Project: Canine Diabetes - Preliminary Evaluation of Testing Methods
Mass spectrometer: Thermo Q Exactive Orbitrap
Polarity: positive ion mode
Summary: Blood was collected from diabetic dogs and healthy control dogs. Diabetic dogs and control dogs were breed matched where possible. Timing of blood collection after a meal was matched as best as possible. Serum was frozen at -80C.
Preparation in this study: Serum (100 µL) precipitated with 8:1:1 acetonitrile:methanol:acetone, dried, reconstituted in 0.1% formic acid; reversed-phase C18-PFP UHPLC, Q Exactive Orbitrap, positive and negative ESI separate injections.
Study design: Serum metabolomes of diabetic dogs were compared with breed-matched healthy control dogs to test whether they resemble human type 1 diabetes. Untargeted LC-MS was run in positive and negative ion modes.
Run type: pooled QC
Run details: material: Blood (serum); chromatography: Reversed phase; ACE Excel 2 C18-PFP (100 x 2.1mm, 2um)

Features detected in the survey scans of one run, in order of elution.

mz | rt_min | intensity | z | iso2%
369.0863 | 11.46 | 4.0e5 | 1 | -
343.1051 | 11.46 | 3.9e5 | 1 | -
402.0943 | 11.46 | 3.8e5 | - | -
203.0814 | 11.46 | 3.7e5 | - | -
191.5512 | 11.46 | 3.6e5 | - | -
192.5515 | 11.46 | 3.1e5 | - | -
175.5763 | 11.46 | 2.8e5 | - | -
400.0941 | 11.46 | 2.7e5 | - | -
951.3794 | 11.46 | 2.5e5 | 1 | -
120.0252 | 11.46 | 2.3e5 | - | -
187.0432 | 11.46 | 2.2e5 | - | -
213.0778 | 11.46 | 2.2e5 | - | -
143.0725 | 11.46 | 2.0e5 | - | -
224.0704 | 11.46 | 1.9e5 | - | -
74.0235 | 11.46 | 1.6e5 | - | -
665.2103 | 11.46 | 1.6e5 | - | -
349.1128 | 11.46 | 1.6e5 | - | -
98.0963 | 11.46 | 1.4e5 | - | -
404.0898 | 11.46 | 1.3e5 | - | -
316.6041 | 11.46 | 1.3e5 | - | -
248.0784 | 11.46 | 1.2e5 | - | -
535.1120 | 11.46 | 1.2e5 | - | -
142.5387 | 11.46 | 4.1e5 | - | -
151.5250 | 11.46 | 3.6e5 | - | -
384.1217 | 11.46 | 3.6e5 | - | -
144.0805 | 11.46 | 3.3e5 | 1 | -
170.5397 | 11.46 | 3.3e5 | - | -
150.5247 | 11.46 | 3.0e5 | - | -
113.0354 | 11.46 | 2.7e5 | - | -
84.0574 | 11.46 | 2.6e5 | - | -
141.9830 | 11.46 | 2.1e5 | - | -
324.6228 | 11.46 | 1.9e5 | - | -
194.0516 | 11.46 | 1.3e5 | - | -
674.5027 | 11.46 | 1.2e5 | - | -
195.0310 | 11.46 | 1.2e5 | - | -
166.5302 | 11.46 | 1.1e5 | - | -
147.0676 | 11.46 | 4.4e5 | - | -
648.2396 | 11.46 | 1.1e5 | - | -
139.9876 | 11.47 | 4.9e5 | - | -
172.5400 | 11.47 | 2.5e5 | - | -
